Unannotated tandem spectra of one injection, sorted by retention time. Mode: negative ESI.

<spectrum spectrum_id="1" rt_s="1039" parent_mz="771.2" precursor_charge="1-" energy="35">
<mass_to_charge>609.0 610.1</mass_to_charge>
<h>100 29</h>
</spectrum>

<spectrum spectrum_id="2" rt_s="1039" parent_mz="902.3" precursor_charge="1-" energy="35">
<mass_to_charge>288.0 306.0 307.1 741.1 772.9 854.3 855.0</mass_to_charge>
<h>4 100 9 3 6 6 9</h>
</spectrum>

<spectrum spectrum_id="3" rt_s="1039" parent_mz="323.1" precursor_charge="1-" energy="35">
<mass_to_charge>101.0 112.9 119.0 131.1 143.0 161.1 179.0 244.0 255.1 264.8 277.0 278.1 278.9 288.1</mass_to_charge>
<h>54 86 95 23 96 75 28 77 16 100 16 15 19 52</h>
</spectrum>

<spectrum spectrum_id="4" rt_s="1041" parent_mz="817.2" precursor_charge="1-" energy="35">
<mass_to_charge>769.0 769.8 771.1 795.2 796.1</mass_to_charge>
<h>5 4 100 10 3</h>
</spectrum>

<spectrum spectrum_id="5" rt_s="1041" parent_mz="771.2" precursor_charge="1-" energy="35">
<mass_to_charge>609.0 610.0</mass_to_charge>
<h>100 25</h>
</spectrum>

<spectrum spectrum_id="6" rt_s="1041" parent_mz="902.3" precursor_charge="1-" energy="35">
<mass_to_charge>288.0 306.0 307.1 741.1 772.9 855.0 856.0</mass_to_charge>
<h>3 100 11 3 4 12 4</h>
</spectrum>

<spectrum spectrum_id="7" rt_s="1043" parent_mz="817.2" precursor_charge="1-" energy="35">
<mass_to_charge>487.1 770.0 771.1 795.1 796.2</mass_to_charge>
<h>3 4 100 14 6</h>
</spectrum>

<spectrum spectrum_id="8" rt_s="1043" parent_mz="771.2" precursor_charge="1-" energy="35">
<mass_to_charge>609.1 610.1</mass_to_charge>
<h>100 25</h>
</spectrum>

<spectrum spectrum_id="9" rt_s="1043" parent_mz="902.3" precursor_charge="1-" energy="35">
<mass_to_charge>272.1 288.1 306.0 306.9 595.1 741.1 773.0 854.4 855.1 856.0</mass_to_charge>
<h>4 4 100 7 4 9 5 4 14 8</h>
</spectrum>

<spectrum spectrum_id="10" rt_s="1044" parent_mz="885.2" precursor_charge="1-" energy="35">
<mass_to_charge>565.5 771.1 772.1 836.9 838.0 838.8</mass_to_charge>
<h>3 57 9 4 13 100</h>
</spectrum>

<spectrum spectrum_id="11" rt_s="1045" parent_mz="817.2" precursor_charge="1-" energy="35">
<mass_to_charge>487.1 771.0 795.1</mass_to_charge>
<h>3 100 8</h>
</spectrum>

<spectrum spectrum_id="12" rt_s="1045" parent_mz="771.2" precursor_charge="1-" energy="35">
<mass_to_charge>609.0 610.0</mass_to_charge>
<h>100 26</h>
</spectrum>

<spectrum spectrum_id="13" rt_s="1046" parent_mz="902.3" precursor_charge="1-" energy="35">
<mass_to_charge>272.0 306.1 307.1 595.0 741.0 771.2 773.0 854.8 856.0 884.0</mass_to_charge>
<h>4 100 13 6 51 3 5 40 8 4</h>
</spectrum>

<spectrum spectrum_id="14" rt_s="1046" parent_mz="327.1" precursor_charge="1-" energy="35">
<mass_to_charge>165.0 166.1 282.8</mass_to_charge>
<h>100 9 3</h>
</spectrum>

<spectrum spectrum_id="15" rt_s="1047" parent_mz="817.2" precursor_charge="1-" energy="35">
<mass_to_charge>653.0 771.0 795.1 796.1</mass_to_charge>
<h>5 100 11 3</h>
</spectrum>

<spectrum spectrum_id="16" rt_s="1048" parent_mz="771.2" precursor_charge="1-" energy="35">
<mass_to_charge>609.0 610.1</mass_to_charge>
<h>100 27</h>
</spectrum>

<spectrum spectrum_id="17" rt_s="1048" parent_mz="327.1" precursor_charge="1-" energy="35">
<mass_to_charge>164.9 166.0</mass_to_charge>
<h>100 8</h>
</spectrum>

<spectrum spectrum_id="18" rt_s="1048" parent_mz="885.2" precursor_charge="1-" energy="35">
<mass_to_charge>465.1 771.0 772.2 838.8</mass_to_charge>
<h>5 49 9 100</h>
</spectrum>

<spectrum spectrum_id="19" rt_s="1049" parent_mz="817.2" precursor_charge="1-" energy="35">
<mass_to_charge>770.1 771.1 795.2 796.1</mass_to_charge>
<h>5 100 10 3</h>
</spectrum>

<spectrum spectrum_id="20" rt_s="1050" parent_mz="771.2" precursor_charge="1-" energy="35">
<mass_to_charge>301.1 609.1 610.0</mass_to_charge>
<h>3 100 26</h>
</spectrum>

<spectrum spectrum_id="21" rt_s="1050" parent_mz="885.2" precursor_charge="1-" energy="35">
<mass_to_charge>663.3 771.0 772.0 795.0 836.8 838.3 839.0</mass_to_charge>
<h>4 54 13 3 16 30 100</h>
</spectrum>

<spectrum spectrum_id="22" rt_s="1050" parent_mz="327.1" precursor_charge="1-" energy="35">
<mass_to_charge>164.9 166.0 207.0</mass_to_charge>
<h>100 8 3</h>
</spectrum>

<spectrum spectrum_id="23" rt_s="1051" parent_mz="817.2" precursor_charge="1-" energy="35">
<mass_to_charge>653.1 771.1 795.0 796.1</mass_to_charge>
<h>5 100 17 7</h>
</spectrum>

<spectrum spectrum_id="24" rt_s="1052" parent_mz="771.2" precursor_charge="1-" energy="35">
<mass_to_charge>609.0 610.0</mass_to_charge>
<h>100 28</h>
</spectrum>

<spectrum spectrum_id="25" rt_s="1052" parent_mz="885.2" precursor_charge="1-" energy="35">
<mass_to_charge>464.9 771.1 772.1 795.1 837.6 838.8</mass_to_charge>
<h>6 62 12 4 6 100</h>
</spectrum>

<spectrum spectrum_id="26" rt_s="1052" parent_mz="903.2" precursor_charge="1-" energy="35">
<mass_to_charge>741.1 742.1 855.0</mass_to_charge>
<h>100 34 5</h>
</spectrum>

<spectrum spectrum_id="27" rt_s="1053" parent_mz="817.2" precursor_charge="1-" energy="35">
<mass_to_charge>771.1 795.0 796.1</mass_to_charge>
<h>100 13 4</h>
</spectrum>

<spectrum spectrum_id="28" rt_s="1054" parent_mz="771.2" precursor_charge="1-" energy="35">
<mass_to_charge>300.9 609.1 610.0</mass_to_charge>
<h>3 100 26</h>
</spectrum>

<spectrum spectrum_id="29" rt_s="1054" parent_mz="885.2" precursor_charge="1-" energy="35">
<mass_to_charge>771.0 772.1 836.9 838.2 838.8</mass_to_charge>
<h>33 9 5 23 100</h>
</spectrum>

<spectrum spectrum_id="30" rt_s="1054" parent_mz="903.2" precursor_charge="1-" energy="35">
<mass_to_charge>741.0 742.1 854.8 855.9</mass_to_charge>
<h>100 29 5 3</h>
</spectrum>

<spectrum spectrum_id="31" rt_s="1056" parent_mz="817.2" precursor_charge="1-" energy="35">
<mass_to_charge>653.1 771.1 795.0 796.2</mass_to_charge>
<h>5 100 13 4</h>
</spectrum>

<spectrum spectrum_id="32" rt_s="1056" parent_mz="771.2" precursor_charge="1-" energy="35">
<mass_to_charge>300.9 609.1 610.0</mass_to_charge>
<h>3 100 28</h>
</spectrum>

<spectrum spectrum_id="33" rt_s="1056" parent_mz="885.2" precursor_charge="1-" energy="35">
<mass_to_charge>771.1 772.0 837.1 838.8</mass_to_charge>
<h>58 13 4 100</h>
</spectrum>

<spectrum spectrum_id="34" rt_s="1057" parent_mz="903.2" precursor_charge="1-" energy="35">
<mass_to_charge>741.1 742.2 855.0 855.9</mass_to_charge>
<h>100 36 9 5</h>
</spectrum>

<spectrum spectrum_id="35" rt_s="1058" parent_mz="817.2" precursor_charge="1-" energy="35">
<mass_to_charge>653.0 771.1 795.1</mass_to_charge>
<h>3 100 8</h>
</spectrum>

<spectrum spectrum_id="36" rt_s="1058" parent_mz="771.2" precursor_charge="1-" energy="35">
<mass_to_charge>609.1 610.0</mass_to_charge>
<h>100 27</h>
</spectrum>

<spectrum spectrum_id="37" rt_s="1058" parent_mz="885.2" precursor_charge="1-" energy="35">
<mass_to_charge>663.2 771.1 772.1 773.2 838.7</mass_to_charge>
<h>4 69 12 3 100</h>
</spectrum>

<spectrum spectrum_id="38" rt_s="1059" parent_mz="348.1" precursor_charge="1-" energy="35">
<mass_to_charge>185.0 207.0 208.1 291.0 304.0 305.1</mass_to_charge>
<h>3 92 4 24 100 6</h>
</spectrum>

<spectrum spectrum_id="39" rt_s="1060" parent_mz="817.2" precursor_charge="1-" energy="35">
<mass_to_charge>653.1 771.1 795.1 796.2</mass_to_charge>
<h>4 100 12 4</h>
</spectrum>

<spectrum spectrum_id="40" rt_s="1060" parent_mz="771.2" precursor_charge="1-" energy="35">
<mass_to_charge>609.1 610.0</mass_to_charge>
<h>100 26</h>
</spectrum>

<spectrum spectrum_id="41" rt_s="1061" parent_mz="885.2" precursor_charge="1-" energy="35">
<mass_to_charge>771.1 772.2 836.8 838.2 838.9</mass_to_charge>
<h>49 9 8 10 100</h>
</spectrum>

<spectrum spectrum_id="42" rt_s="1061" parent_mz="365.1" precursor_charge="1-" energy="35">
<mass_to_charge>113.0 157.1 161.0 179.0 198.9 203.0 207.0 208.0 318.9 319.9 320.9 332.9 347.0</mass_to_charge>
<h>3 28 7 5 3 4 44 3 100 12 15 3 4</h>
</spectrum>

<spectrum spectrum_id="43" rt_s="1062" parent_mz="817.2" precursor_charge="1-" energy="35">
<mass_to_charge>771.1 795.1 796.1</mass_to_charge>
<h>100 9 4</h>
</spectrum>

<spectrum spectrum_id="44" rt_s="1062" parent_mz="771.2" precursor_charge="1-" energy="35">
<mass_to_charge>609.1 610.1</mass_to_charge>
<h>100 24</h>
</spectrum>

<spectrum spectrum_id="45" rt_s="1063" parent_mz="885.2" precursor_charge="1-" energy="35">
<mass_to_charge>771.1 772.2 836.9 838.1 838.9 841.0</mass_to_charge>
<h>76 12 8 16 100 5</h>
</spectrum>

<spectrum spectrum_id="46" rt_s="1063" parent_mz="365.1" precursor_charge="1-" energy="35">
<mass_to_charge>157.1 161.0 179.0 207.0 207.9 210.9 228.9 289.1 318.3 318.9 319.9 320.9 321.9 347.1</mass_to_charge>
<h>35 9 3 54 4 3 4 4 6 100 14 14 3 7</h>
</spectrum>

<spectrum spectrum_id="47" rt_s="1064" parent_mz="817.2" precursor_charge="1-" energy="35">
<mass_to_charge>653.0 771.2 795.1 796.2</mass_to_charge>
<h>6 100 12 4</h>
</spectrum>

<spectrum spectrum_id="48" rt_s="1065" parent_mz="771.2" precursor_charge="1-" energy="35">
<mass_to_charge>301.0 609.1 610.0</mass_to_charge>
<h>3 100 29</h>
</spectrum>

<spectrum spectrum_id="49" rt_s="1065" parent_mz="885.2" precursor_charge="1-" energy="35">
<mass_to_charge>771.1 772.1 773.1 793.1 837.1 838.3 838.9</mass_to_charge>
<h>48 9 3 4 7 11 100</h>
</spectrum>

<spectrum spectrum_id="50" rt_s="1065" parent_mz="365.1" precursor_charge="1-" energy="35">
<mass_to_charge>157.1 160.9 178.9 203.1 207.0 210.9 318.9 319.9 320.9 322.0 347.0</mass_to_charge>
<h>25 10 4 4 45 7 100 13 16 4 7</h>
</spectrum>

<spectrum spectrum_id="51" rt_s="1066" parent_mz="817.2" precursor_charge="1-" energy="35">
<mass_to_charge>653.0 769.9 771.2 795.1</mass_to_charge>
<h>4 3 100 9</h>
</spectrum>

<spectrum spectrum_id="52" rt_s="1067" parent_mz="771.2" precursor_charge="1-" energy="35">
<mass_to_charge>609.1 610.0</mass_to_charge>
<h>100 26</h>
</spectrum>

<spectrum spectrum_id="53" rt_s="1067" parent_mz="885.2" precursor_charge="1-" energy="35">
<mass_to_charge>771.1 772.1 836.9 838.8 840.9</mass_to_charge>
<h>48 8 6 100 5</h>
</spectrum>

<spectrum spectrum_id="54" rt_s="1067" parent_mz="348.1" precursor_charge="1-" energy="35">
<mass_to_charge>184.9 207.0 208.1 278.8 290.9 304.0 305.1</mass_to_charge>
<h>6 97 4 3 24 100 4</h>
</spectrum>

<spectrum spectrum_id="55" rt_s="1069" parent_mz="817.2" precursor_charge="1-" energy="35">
<mass_to_charge>771.0 795.0 796.1</mass_to_charge>
<h>100 13 4</h>
</spectrum>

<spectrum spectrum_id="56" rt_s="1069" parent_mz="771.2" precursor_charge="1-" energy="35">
<mass_to_charge>609.1 610.0</mass_to_charge>
<h>100 26</h>
</spectrum>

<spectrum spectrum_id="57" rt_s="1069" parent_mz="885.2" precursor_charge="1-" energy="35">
<mass_to_charge>771.1 772.0 795.0 836.9 838.1 838.7 839.4 841.0 841.7 867.3</mass_to_charge>
<h>64 11 3 6 10 100 3 5 3 4</h>
</spectrum>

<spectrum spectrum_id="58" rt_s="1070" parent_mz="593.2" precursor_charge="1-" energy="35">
<mass_to_charge>179.0 486.8 524.9 546.9 547.9</mass_to_charge>
<h>5 4 5 100 13</h>
</spectrum>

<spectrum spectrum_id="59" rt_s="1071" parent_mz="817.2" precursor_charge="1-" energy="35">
<mass_to_charge>769.8 771.1 795.1 796.1</mass_to_charge>
<h>4 100 12 5</h>
</spectrum>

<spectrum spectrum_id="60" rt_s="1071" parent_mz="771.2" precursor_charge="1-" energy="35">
<mass_to_charge>300.9 609.0 610.0</mass_to_charge>
<h>3 100 28</h>
</spectrum>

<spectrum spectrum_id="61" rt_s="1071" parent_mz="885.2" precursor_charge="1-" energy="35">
<mass_to_charge>771.1 772.2 795.0 836.8 838.2 838.8</mass_to_charge>
<h>53 9 4 7 8 100</h>
</spectrum>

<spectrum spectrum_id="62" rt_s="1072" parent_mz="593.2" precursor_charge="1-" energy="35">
<mass_to_charge>179.0 373.1 524.9 546.9 548.0</mass_to_charge>
<h>3 4 4 100 15</h>
</spectrum>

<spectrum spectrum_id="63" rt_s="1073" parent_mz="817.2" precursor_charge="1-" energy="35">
<mass_to_charge>653.1 771.2 795.1 796.1</mass_to_charge>
<h>4 100 8 3</h>
</spectrum>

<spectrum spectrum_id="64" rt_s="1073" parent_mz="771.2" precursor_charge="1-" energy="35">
<mass_to_charge>609.0 610.0</mass_to_charge>
<h>100 29</h>
</spectrum>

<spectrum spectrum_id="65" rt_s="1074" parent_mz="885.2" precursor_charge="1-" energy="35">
<mass_to_charge>771.1 772.1 837.0 838.2 838.9 841.0</mass_to_charge>
<h>40 5 5 24 100 4</h>
</spectrum>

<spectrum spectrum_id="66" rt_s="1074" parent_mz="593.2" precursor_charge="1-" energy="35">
<mass_to_charge>179.0 373.1 486.9 524.5 546.3 547.0 548.0</mass_to_charge>
<h>4 8 3 4 7 100 26</h>
</spectrum>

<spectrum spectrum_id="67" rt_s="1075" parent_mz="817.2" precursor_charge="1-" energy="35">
<mass_to_charge>653.1 771.1 795.1 796.1 797.2</mass_to_charge>
<h>4 100 15 4 3</h>
</spectrum>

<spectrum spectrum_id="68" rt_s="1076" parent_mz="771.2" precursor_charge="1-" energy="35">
<mass_to_charge>301.0 609.1 610.0</mass_to_charge>
<h>3 100 25</h>
</spectrum>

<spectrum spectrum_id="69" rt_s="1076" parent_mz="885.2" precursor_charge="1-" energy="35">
<mass_to_charge>771.1 772.2 795.2 838.2 838.9 840.2 841.0 846.8 860.7</mass_to_charge>
<h>80 17 4 28 100 3 3 3 3</h>
</spectrum>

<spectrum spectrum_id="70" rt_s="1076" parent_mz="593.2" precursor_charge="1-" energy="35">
<mass_to_charge>179.1 304.0 373.0 524.9 546.4 547.0 548.1</mass_to_charge>
<h>4 4 9 3 19 100 15</h>
</spectrum>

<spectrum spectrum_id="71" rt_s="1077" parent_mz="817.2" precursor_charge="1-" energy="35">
<mass_to_charge>652.9 771.1 795.1 796.2</mass_to_charge>
<h>4 100 12 6</h>
</spectrum>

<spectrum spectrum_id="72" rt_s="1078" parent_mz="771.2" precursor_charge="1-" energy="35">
<mass_to_charge>301.0 609.0 610.1</mass_to_charge>
<h>4 100 28</h>
</spectrum>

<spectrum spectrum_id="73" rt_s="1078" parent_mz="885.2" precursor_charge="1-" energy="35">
<mass_to_charge>771.0 772.2 837.0 838.2 838.8</mass_to_charge>
<h>71 19 8 20 100</h>
</spectrum>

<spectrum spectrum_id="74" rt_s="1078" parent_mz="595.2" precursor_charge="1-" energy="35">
<mass_to_charge>355.1 356.1 385.0 386.1 415.0 433.0 457.0 475.0 476.0 487.0 505.0 546.9 548.0 577.1</mass_to_charge>
<h>100 23 82 17 27 24 19 97 23 19 29 39 18 19</h>
</spectrum>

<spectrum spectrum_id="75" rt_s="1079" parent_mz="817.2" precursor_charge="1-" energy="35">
<mass_to_charge>653.0 771.1 795.0 796.1</mass_to_charge>
<h>3 100 13 5</h>
</spectrum>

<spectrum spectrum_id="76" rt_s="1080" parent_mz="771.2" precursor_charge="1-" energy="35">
<mass_to_charge>301.0 609.0 610.1</mass_to_charge>
<h>3 100 26</h>
</spectrum>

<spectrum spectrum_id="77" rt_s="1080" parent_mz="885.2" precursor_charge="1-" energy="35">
<mass_to_charge>771.1 772.2 836.9 838.3 839.0 846.3 847.0</mass_to_charge>
<h>54 13 6 34 100 3 3</h>
</spectrum>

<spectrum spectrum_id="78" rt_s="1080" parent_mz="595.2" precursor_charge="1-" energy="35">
<mass_to_charge>355.1 356.1 385.0 385.9 415.2 433.0 457.1 475.0 476.1 487.0 505.0 506.1 547.0 577.1</mass_to_charge>
<h>94 19 73 19 22 20 20 100 14 14 25 8 21 21</h>
</spectrum>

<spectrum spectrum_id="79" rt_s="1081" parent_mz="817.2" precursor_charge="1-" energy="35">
<mass_to_charge>607.1 653.1 771.1 795.0 796.0 797.2</mass_to_charge>
<h>4 4 100 15 6 4</h>
</spectrum>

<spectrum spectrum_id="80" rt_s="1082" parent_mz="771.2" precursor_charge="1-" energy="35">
<mass_to_charge>609.0 610.2</mass_to_charge>
<h>100 26</h>
</spectrum>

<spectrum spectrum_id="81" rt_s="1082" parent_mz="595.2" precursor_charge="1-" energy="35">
<mass_to_charge>355.1 356.1 385.1 386.1 415.1 416.1 433.0 457.0 475.0 476.0 487.1 505.1 547.0 577.1</mass_to_charge>
<h>93 19 77 17 27 9 24 23 100 20 15 39 13 18</h>
</spectrum>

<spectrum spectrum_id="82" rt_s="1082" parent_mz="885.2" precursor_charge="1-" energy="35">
<mass_to_charge>771.1 772.1 773.1 795.0 836.7 838.8</mass_to_charge>
<h>68 21 4 4 5 100</h>
</spectrum>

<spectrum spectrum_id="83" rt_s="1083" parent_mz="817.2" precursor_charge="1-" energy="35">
<mass_to_charge>653.1 771.1 795.0 796.1</mass_to_charge>
<h>3 100 11 4</h>
</spectrum>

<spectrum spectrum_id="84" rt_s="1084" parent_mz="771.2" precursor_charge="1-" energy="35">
<mass_to_charge>609.1 610.0</mass_to_charge>
<h>100 27</h>
</spectrum>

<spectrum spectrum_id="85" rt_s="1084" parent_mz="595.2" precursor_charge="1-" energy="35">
<mass_to_charge>355.1 356.1 385.1 386.2 415.0 433.1 457.0 475.0 476.1 487.1 505.0 506.1 547.0 577.1</mass_to_charge>
<h>100 17 81 16 25 22 23 93 23 19 37 8 9 19</h>
</spectrum>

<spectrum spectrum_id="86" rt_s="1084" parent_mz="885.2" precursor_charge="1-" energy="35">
<mass_to_charge>771.1 772.1 837.3 838.2 838.9</mass_to_charge>
<h>57 10 10 11 100</h>
</spectrum>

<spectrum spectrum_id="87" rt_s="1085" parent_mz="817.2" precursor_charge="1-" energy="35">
<mass_to_charge>653.0 771.0 794.9 796.1</mass_to_charge>
<h>3 100 14 5</h>
</spectrum>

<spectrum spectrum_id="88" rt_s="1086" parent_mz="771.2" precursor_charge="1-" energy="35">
<mass_to_charge>609.0 610.0</mass_to_charge>
<h>100 27</h>
</spectrum>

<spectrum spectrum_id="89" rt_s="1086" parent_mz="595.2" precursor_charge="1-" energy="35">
<mass_to_charge>355.1 356.2 385.0 386.1 415.0 433.0 457.0 475.0 476.1 487.1 505.0 506.1 547.0 577.0</mass_to_charge>
<h>95 19 75 19 25 24 22 100 24 15 35 9 9 21</h>
</spectrum>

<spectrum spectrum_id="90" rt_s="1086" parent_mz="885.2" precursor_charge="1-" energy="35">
<mass_to_charge>771.1 772.2 837.2 838.1 838.8 866.2</mass_to_charge>
<h>82 15 4 8 100 4</h>
</spectrum>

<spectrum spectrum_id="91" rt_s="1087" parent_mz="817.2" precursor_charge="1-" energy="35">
<mass_to_charge>653.0 771.1 795.1</mass_to_charge>
<h>5 100 11</h>
</spectrum>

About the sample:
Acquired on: Thermo Scientific LTQ FT
